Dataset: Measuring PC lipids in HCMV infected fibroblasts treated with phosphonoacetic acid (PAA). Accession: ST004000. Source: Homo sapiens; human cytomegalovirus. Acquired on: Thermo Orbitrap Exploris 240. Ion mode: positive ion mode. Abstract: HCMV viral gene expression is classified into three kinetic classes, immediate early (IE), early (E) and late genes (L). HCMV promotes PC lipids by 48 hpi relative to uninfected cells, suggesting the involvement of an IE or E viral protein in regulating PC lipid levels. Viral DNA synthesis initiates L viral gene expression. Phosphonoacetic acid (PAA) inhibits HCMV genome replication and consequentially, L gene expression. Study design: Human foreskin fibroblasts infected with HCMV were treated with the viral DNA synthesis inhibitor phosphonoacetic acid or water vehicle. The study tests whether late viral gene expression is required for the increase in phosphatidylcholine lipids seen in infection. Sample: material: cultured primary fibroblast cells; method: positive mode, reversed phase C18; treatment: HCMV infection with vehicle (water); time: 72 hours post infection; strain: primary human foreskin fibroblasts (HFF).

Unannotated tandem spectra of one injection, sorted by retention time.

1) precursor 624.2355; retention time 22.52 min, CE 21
160.9172 229
200.2543 213
221.0828 251
225.0428 301
253.8425 224
295.1027 496
335.2221 201
369.1246 302
392.7882 221
547.0861 222
624.2345 999

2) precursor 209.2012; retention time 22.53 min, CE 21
135.0804 8
149.0232 23
209.2012 999

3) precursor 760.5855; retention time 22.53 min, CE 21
82.0643 67
149.0450 115
184.0733 999
221.0849 124
225.0432 71
239.0958 96
281.0513 149
282.0513 71
283.0478 85
299.0625 379
300.0623 153
301.0588 105
343.0164 105
355.0707 105
359.0275 98
415.0360 82
417.0348 145
431.0867 132
484.4161 71
505.1042 100
531.8261 71
760.5828 547

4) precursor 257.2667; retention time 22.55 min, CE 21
111.0993 31
195.0129 54
257.2668 999

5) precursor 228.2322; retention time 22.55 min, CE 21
68.9140 43
90.8829 45
107.1143 43
126.8916 51
168.1754 74
203.0851 212
228.2322 999

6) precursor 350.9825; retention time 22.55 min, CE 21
57.0573 170
115.8890 177
115.9594 164
203.0854 999
280.2550 167
296.9805 189
304.8280 210
309.9437 776

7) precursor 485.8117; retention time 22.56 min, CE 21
207.7882 932
218.0661 867
336.0201 878
340.8715 898
440.2452 999
479.2690 964

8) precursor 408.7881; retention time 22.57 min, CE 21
116.9576 157
141.0010 170
185.7912 161
202.0777 999
222.0986 192
226.7632 178
408.7870 272

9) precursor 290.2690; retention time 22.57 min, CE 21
115.8696 150
202.0779 999
203.0841 220
290.2692 992

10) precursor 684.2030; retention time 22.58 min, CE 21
73.0467 45
149.0447 45
202.0775 215
221.0843 72
225.0421 59
239.0946 80
281.0499 39
299.0616 63
341.0180 164
347.3861 30
355.0695 231
359.0277 250
429.0888 274
653.7770 31
684.2015 999

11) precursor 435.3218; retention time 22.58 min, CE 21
69.9136 176
150.0699 191
181.0080 177
191.7969 156
199.0326 178
202.0773 999
226.2831 153
299.9425 166
327.7909 182
375.1327 185
409.9843 155

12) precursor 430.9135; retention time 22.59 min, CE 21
85.9581 206
98.9838 425
100.9574 202
137.9648 186
158.9637 999
202.0776 999
208.9540 250
320.9190 306
326.8868 210
336.8640 223

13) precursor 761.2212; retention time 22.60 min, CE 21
184.0734 999
202.0773 365
299.0627 97
360.0300 76
496.9232 64
633.2400 65
750.4547 70
761.2220 933

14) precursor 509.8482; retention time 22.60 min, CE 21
158.9637 133
202.0774 999
214.7857 148
275.8924 133
409.1079 135
416.4450 137
467.8011 177

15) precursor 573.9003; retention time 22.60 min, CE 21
89.0730 173
93.0160 146
112.1486 150
140.8773 144
141.8519 152
179.9303 153
202.0775 999
226.9771 172
489.5471 189

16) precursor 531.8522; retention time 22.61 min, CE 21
62.3080 127
74.1617 176
74.7134 135
106.1688 129
140.8524 127
202.0775 999

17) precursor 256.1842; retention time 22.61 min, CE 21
53.9393 7
58.0762 5
88.0756 6
125.1075 8
194.0094 120
203.0852 45
213.9543 6
256.1842 999

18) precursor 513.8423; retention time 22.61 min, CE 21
79.6580 589
172.3332 523
216.6096 484
270.6639 570
408.7886 999
471.7958 572
489.8022 752

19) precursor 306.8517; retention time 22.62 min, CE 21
74.0583 116
109.8780 106
164.9204 503
166.1021 114
183.7990 123
203.0858 826
260.1230 134
286.2584 125
298.2354 138
306.8517 999

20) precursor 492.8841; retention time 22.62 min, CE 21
102.1277 999
103.1311 51
158.9642 42

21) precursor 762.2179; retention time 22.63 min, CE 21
184.0730 592
203.0856 725
242.1862 130
423.1508 138
577.5190 202
610.7587 144
762.2206 999

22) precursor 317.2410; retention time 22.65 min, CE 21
54.9759 155
102.1278 999
106.1055 155
141.8689 176
179.7811 170
270.8342 203

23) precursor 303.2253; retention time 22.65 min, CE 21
50.8478 214
52.4730 216
53.8199 178
61.8004 200
93.7858 219
102.1279 999
107.5153 187
117.6101 222
117.6967 203
127.6221 193
145.2398 235
164.2590 218
184.2198 266

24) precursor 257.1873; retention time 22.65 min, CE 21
90.9326 42
95.9391 43
135.8295 40
195.0127 77
257.1874 999

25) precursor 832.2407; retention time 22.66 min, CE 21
149.0446 55
221.0843 132
239.0949 104
281.0511 87
299.0616 147
355.0697 529
359.0289 89
415.0363 79
429.0883 57
663.7007 50
832.2408 999

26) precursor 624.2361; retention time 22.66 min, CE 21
67.9959 229
193.8954 306
221.0841 327
225.0429 321
233.0548 272
239.0949 273
295.1030 348
457.2343 304
550.7059 250
624.2354 999

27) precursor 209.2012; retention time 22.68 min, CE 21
87.1155 9
100.0489 8
106.9896 9
135.0802 12
141.1298 7
149.0231 19
171.8360 8
173.8078 8
203.0852 39
209.2012 999

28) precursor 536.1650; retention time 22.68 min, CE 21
63.9144 902
99.0659 782
121.8706 952
151.0058 999
299.3077 807
503.7850 988

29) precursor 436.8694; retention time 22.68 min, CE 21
53.9221 518
64.0525 490
91.0162 471
164.9206 999
238.0880 456
250.1082 491
264.3011 451
300.8945 518
436.8708 572

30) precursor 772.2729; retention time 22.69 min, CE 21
82.0937 215
144.1482 275
172.7853 279
221.0844 402
239.0963 254
494.7163 241
637.0972 234
772.2740 999

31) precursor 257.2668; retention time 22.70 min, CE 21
70.0794 33
120.9374 40
144.1337 38
195.0127 69
257.2668 999

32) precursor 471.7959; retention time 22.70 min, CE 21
99.0942 173
113.0074 195
156.9300 190
203.0853 999
226.9625 200

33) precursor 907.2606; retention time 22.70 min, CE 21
105.8902 821
143.9019 800
175.9976 845
380.0836 999
403.1378 881
457.9931 792
498.6920 743
882.8470 851

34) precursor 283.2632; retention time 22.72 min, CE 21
89.0596 280
283.2627 999

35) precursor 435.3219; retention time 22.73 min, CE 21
51.2605 775
56.7053 698
80.0888 794
98.9843 795
101.0103 872
106.7013 809
108.6647 912
113.4945 999
113.7863 739
117.7095 870
223.3591 757

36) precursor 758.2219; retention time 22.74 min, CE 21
110.9787 18
122.9618 19
135.0930 18
149.0449 71
178.0853 23
184.0735 68
203.0852 97
221.0843 62
225.0432 38
239.0946 46
254.9824 19
281.0340 19
281.0512 118
283.2627 21
299.0619 284
321.8167 22
341.0193 71
344.9757 29
355.0694 104
359.0282 129
414.1281 21
415.0359 144
429.0883 131
503.1082 134
707.0311 21
726.5109 23
758.2214 999

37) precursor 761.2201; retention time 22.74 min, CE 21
177.0399 69
184.0730 381
281.0508 67
292.9702 72
299.0610 126
301.0586 85
331.9069 85
476.0140 70
709.9384 85
761.2190 999

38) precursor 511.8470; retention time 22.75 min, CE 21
210.0432 858
211.7884 852
224.0903 967
232.0667 909
341.1747 999
411.9455 859

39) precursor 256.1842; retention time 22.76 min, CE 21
77.0354 7
125.1073 8
192.9556 7
194.0091 134
195.0124 8
203.0855 38
256.1840 999

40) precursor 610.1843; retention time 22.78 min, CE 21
80.0435 70
111.0574 72
144.9866 70
281.0512 140
299.0633 123
355.0704 785
439.0744 93
481.2874 71
507.2893 83
555.3791 77
610.1852 999

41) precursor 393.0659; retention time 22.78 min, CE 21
149.0234 635
150.0267 328
157.9300 142
167.0338 257
202.0771 896
203.0854 233
248.9148 295
290.9604 331
308.9716 326
393.0655 999

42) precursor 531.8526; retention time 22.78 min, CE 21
70.9209 168
91.8691 153
99.0668 138
202.0777 999
231.8645 149
242.1214 160
244.9322 159
254.0964 157
274.6936 164
361.7146 161

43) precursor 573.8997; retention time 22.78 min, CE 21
202.0774 999
203.0815 262
229.2049 198
511.3307 243
518.4963 206

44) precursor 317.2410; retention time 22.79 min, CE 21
61.9711 197
63.9951 189
71.0268 230
102.1277 837
202.0777 999
238.0965 183
259.1281 205

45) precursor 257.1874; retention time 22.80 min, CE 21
69.9809 51
195.0122 56
202.0775 323
257.1875 999

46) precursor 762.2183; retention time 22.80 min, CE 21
153.1026 121
163.1153 121
184.0735 400
202.0775 564
203.0846 156
258.9783 119
299.0601 134
301.0580 143
327.3564 116
374.4362 124
563.9037 126
762.2194 999

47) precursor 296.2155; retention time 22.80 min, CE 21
50.0669 199
96.0698 222
198.1846 179
202.0773 999
208.1895 411
209.1868 201
219.0112 210
281.0510 192

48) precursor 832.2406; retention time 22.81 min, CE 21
149.0451 77
202.0779 214
254.7499 50
281.0511 94
285.0098 50
299.0621 176
308.1816 57
355.0699 576
356.0707 59
415.0363 130
832.2399 999

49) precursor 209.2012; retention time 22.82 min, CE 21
149.0232 14
195.8027 10
209.2012 999

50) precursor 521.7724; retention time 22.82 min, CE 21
118.8484 834
120.1460 769
139.1600 999
278.9545 914
470.0067 840
518.2880 963

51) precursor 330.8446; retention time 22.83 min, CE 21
51.6545 612
52.2013 639
55.3343 611
68.1605 564
75.1684 583
89.4851 555
115.0294 651
117.7614 603
131.5773 588
136.7937 655
226.3880 664
330.8446 999
